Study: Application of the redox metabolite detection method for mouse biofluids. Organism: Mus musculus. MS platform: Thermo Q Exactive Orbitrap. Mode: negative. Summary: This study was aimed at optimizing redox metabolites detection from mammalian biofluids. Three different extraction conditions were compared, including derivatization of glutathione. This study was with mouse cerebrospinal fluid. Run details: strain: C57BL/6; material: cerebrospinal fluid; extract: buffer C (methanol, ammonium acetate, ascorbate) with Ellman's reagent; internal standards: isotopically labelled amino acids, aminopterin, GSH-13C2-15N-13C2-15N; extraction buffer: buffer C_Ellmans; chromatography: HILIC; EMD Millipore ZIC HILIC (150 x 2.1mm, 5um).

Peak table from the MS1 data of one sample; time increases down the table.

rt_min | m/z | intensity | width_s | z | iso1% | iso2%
8.86 | 278.002 | 4.7e4 | 6 | - | - | -
8.86 | 153.992 | 4.3e4 | 7 | - | - | -
8.86 | 415.010 | 3.8e4 | 4 | - | - | -
8.86 | 263.002 | 3.7e4 | 4 | - | - | -
8.89 | 389.034 | 2.8e5 | 9 | - | - | -
8.89 | 560.019 | 5.3e4 | 12 | - | - | -
8.89 | 345.044 | 4.4e4 | 7 | - | - | -
8.89 | 323.062 | 3.8e4 | 9 | - | - | -
8.91 | 570.998 | 4.1e5 | 6 | - | - | -
8.91 | 372.031 | 3.2e5 | 10 | - | - | -
8.91 | 130.023 | 2.7e5 | 74 | - | - | -
8.91 | 357.028 | 1.3e5 | 9 | - | - | -
8.91 | 390.049 | 1.2e5 | 19 | - | - | -
8.91 | 570.046 | 1.1e5 | 6 | - | - | -
8.91 | 469.211 | 9.4e4 | 6 | - | - | -
8.91 | 362.051 | 5.8e4 | 4 | - | - | -
8.91 | 262.018 | 4.7e4 | 9 | - | - | -
8.91 | 586.017 | 4.6e4 | 3 | - | - | -
8.91 | 416.948 | 4.1e4 | 6 | - | - | -
8.93 | 426.938 | 2.5e5 | 6 | 1 | 29 | -
8.93 | 391.033 | 1.9e5 | 25 | - | - | -
8.93 | 308.981 | 5.4e4 | 4 | - | - | -
8.94 | 189.004 | 4.9e5 | 15 | - | - | -
8.94 | 365.037 | 4.6e5 | 4 | 1 | 9 | -
8.94 | 197.007 | 4.6e5 | 16 | - | - | -
8.94 | 363.074 | 4.0e5 | 12 | - | - | -
8.94 | 201.021 | 3.4e5 | 9 | - | - | -
8.94 | 487.201 | 3.3e5 | 6 | 1 | 18 | -
8.94 | 218.031 | 2.2e5 | 18 | - | - | -
8.94 | 265.148 | 2.1e5 | 9 | - | - | -
8.94 | 441.181 | 1.8e5 | 7 | 1 | 41 | -
8.94 | 277.944 | 1.5e5 | 6 | - | - | -
8.94 | 353.993 | 1.4e5 | 15 | - | - | -
8.94 | 249.025 | 1.2e5 | 4 | - | - | -
8.94 | 350.062 | 1.1e5 | 3 | - | - | -
8.94 | 235.170 | 1.1e5 | 4 | - | - | -
8.94 | 349.042 | 1.0e5 | 13 | - | - | -
8.94 | 297.883 | 1.0e5 | 4 | - | - | -
8.94 | 392.037 | 9.9e4 | 4 | - | - | -
8.94 | 347.026 | 9.4e4 | 4 | - | - | -
